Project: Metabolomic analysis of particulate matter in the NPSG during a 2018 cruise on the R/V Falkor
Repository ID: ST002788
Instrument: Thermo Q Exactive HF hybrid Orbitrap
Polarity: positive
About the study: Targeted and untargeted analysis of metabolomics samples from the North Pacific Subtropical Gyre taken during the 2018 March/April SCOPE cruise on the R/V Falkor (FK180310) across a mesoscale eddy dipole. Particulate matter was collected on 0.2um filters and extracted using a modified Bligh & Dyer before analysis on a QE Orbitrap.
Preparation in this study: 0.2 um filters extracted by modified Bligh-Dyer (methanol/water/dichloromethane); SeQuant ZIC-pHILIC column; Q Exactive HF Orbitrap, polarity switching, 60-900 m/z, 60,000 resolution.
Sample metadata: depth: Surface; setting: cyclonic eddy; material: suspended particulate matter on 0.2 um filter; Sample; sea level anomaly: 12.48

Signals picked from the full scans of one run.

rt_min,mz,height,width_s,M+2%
4.28,476.286,5.7e4,7,-
4.29,248.149,3.2e5,294,-
4.29,93.058,1.8e5,16,-
4.29,213.149,1.6e5,170,-
4.29,151.087,1.4e5,295,-
4.29,215.164,1.3e5,246,-
4.29,147.117,1.1e5,67,-
4.29,154.123,1.0e5,54,-
4.29,325.163,1.0e5,281,-
4.29,239.164,9.6e4,175,-
4.29,247.167,8.1e4,63,-
4.29,331.175,8.0e4,86,-
4.29,259.118,7.7e4,237,-
4.29,83.086,7.4e4,26,-
4.29,160.097,6.9e4,35,-
4.29,339.179,6.3e4,112,-
4.29,322.223,5.9e4,14,-
4.29,140.144,5.6e4,10,-
4.31,255.122,2.0e5,293,-
4.31,288.181,1.9e5,292,-
4.31,341.157,1.8e5,296,-
4.31,271.154,1.7e5,172,-
4.31,137.637,1.5e5,18,-
4.31,352.197,1.5e5,156,-
4.31,138.475,1.4e5,18,-
4.31,253.180,9.9e4,161,-
4.31,284.149,8.9e4,11,-
4.31,434.275,8.4e4,44,-
4.31,152.128,8.3e4,12,-
4.31,355.174,8.3e4,46,-
4.31,246.134,8.2e4,160,-
4.31,317.159,8.1e4,156,-
4.31,162.076,7.7e4,31,-
4.31,136.076,7.4e4,60,-
4.31,143.049,7.4e4,45,-
4.31,310.310,7.3e4,55,-
4.31,344.207,7.0e4,31,-
4.31,281.175,6.8e4,56,-
4.31,299.185,6.8e4,48,-
4.31,315.301,6.4e4,18,-
4.31,136.087,6.3e4,10,-
4.31,454.265,6.2e4,9,-
4.31,237.911,6.2e4,33,-
4.32,125.096,3.0e5,291,-
4.32,292.139,9.0e4,174,-
4.32,128.131,8.8e4,19,-
4.32,192.102,8.4e4,98,-
4.32,286.165,7.8e4,293,-
4.32,275.103,7.4e4,6,-
4.32,343.211,6.5e4,16,-
4.34,215.128,2.4e5,293,-
4.34,174.137,1.5e5,15,-
4.34,78.034,1.4e5,17,-
4.34,364.197,1.3e5,169,-
4.34,436.254,1.1e5,176,-
4.34,137.935,1.0e5,19,-
4.34,151.148,1.0e5,162,-
4.34,141.062,7.8e4,13,-
4.34,79.042,7.1e4,14,-
4.34,319.195,6.5e4,31,-
4.34,392.264,4.9e4,7,-
4.35,135.117,1.2e5,252,-
4.35,269.175,1.2e5,258,-
4.35,325.201,9.3e4,170,-
4.35,360.201,8.7e4,290,-
4.35,278.211,8.5e4,22,-
4.35,385.221,8.0e4,121,-
4.35,195.027,7.8e4,15,-
4.35,443.226,6.9e4,9,-
4.35,359.168,6.3e4,12,-
4.35,406.207,5.3e4,12,-
4.37,316.175,1.1e5,79,-
4.37,156.049,1.1e5,12,-
4.37,153.102,8.5e4,24,-
4.37,289.165,7.7e4,117,-
4.37,244.191,6.4e4,29,-
4.37,240.123,5.9e4,17,-
4.37,425.215,5.3e4,10,-
4.38,149.082,4.9e4,5,-
4.40,177.127,1.2e5,281,-
4.40,70.066,7.0e4,29,-
4.40,108.081,6.2e4,32,-
4.40,167.118,6.0e4,36,-
4.40,452.249,5.8e4,9,-
4.40,260.186,5.8e4,25,-
4.41,262.165,3.1e5,294,-
4.41,146.093,1.1e5,21,-
4.41,177.132,7.3e4,13,-
4.41,268.154,5.8e4,9,-
4.43,176.035,2.1e5,14,-
4.43,215.106,1.1e5,13,-
4.43,266.160,9.9e4,226,-
4.43,357.099,8.7e4,34,-
4.43,310.186,8.2e4,39,-
4.43,161.132,7.5e4,22,-
4.43,339.180,6.6e4,6,-
4.43,256.154,5.1e4,4,-
4.44,243.159,7.3e4,15,-
4.44,139.086,7.0e4,185,-
4.44,258.170,6.0e4,17,-
4.44,110.105,6.0e4,21,-
4.44,237.112,5.9e4,43,-
4.44,220.154,4.9e4,15,-
4.46,230.139,1.5e5,293,-
4.46,280.175,9.9e4,222,-
4.46,376.197,8.2e4,163,-
4.46,149.133,8.1e4,36,-
4.46,422.239,8.0e4,191,-
4.46,140.107,5.9e4,20,-
4.46,96.089,5.9e4,28,-
4.46,124.004,5.5e4,16,-
4.46,144.928,5.3e4,9,-
4.46,309.169,4.9e4,6,-
4.46,362.181,4.5e4,7,-
4.47,197.117,2.5e5,260,-
4.47,276.196,2.2e5,291,-
4.47,287.148,1.2e5,162,-
4.47,197.154,1.1e5,257,-
4.47,163.112,1.1e5,256,-
4.47,128.071,8.9e4,41,-
4.47,196.004,8.1e4,8,-
4.47,222.149,7.7e4,51,-
4.47,226.107,7.2e4,69,-
4.47,259.154,7.1e4,30,-
4.47,239.089,6.8e4,37,-
4.47,318.228,6.2e4,20,-
4.47,173.081,6.2e4,47,-
4.47,381.230,6.0e4,17,-
4.47,89.060,5.6e4,28,-
4.47,231.116,5.4e4,8,-
4.47,354.212,4.7e4,9,-
4.49,218.103,6.0e4,21,-
4.50,63.064,1.2e5,212,-
4.52,332.170,8.6e4,285,-
4.52,102.034,6.2e4,20,-
4.52,101.080,5.9e4,27,-
4.52,157.170,5.2e4,6,-
4.52,411.989,4.4e4,7,-
4.54,285.144,1.1e5,26,-
4.54,196.097,9.4e4,258,-
4.54,113.071,6.4e4,19,-
4.54,157.122,4.3e4,15,-
4.55,420.223,5.0e4,7,-
4.57,192.123,2.0e5,21,-
4.60,223.977,2.1e5,256,-
4.60,101.108,6.3e4,27,-
4.60,147.984,5.4e4,19,-
4.61,139.123,6.3e4,34,-
4.61,153.102,6.2e4,31,-
4.61,313.143,5.6e4,18,-
4.61,265.143,5.5e4,21,-
4.61,358.222,5.3e4,7,-
4.61,323.186,4.7e4,9,-
4.66,186.113,2.5e5,31,-
4.66,155.082,9.8e4,26,-
4.66,142.086,8.7e4,30,-
4.66,114.559,7.5e4,40,-
4.66,165.071,5.5e4,21,-
4.66,232.191,5.4e4,9,-
4.66,223.096,5.3e4,24,-
4.66,260.186,4.8e4,8,-
4.66,236.149,4.7e4,10,-
4.66,198.113,4.6e4,15,-
4.67,107.967,1.4e5,16,-
4.67,205.123,4.6e4,9,-
4.69,143.107,6.5e4,32,-
4.70,197.112,1.0e5,26,-
4.72,258.170,4.9e4,10,-
4.72,107.050,4.8e4,19,-
4.72,401.215,4.7e4,13,-
4.72,87.056,4.5e4,9,-
4.73,295.190,7.2e4,44,-
4.73,167.093,5.0e4,17,-
4.73,454.265,4.9e4,9,-
4.75,225.123,7.1e4,46,-
4.75,122.071,7.0e4,35,-
4.75,172.116,6.1e4,15,-
4.75,82.538,5.6e4,23,-
4.76,101.071,4.9e4,13,-
4.79,228.098,1.4e5,17,-
4.79,188.092,1.1e5,24,-
4.79,204.079,1.1e5,18,-
4.79,410.239,9.4e4,180,-
4.79,198.099,6.8e4,17,-
4.79,388.233,6.4e4,19,-
4.79,232.118,6.2e4,29,-
4.79,106.066,5.4e4,13,-
4.79,221.154,4.7e4,11,-
4.79,394.207,4.6e4,13,-
4.79,118.123,4.3e4,6,-
4.79,343.211,4.3e4,5,-
4.81,116.107,2.8e5,40,-
4.81,357.152,5.9e4,9,-
4.81,232.191,5.8e4,14,-
4.81,243.159,5.5e4,12,-
4.82,187.108,6.7e4,16,-
4.82,230.175,5.6e4,10,-
4.82,381.230,5.6e4,7,-
4.82,119.069,5.1e4,5,-
4.82,359.206,4.7e4,7,-
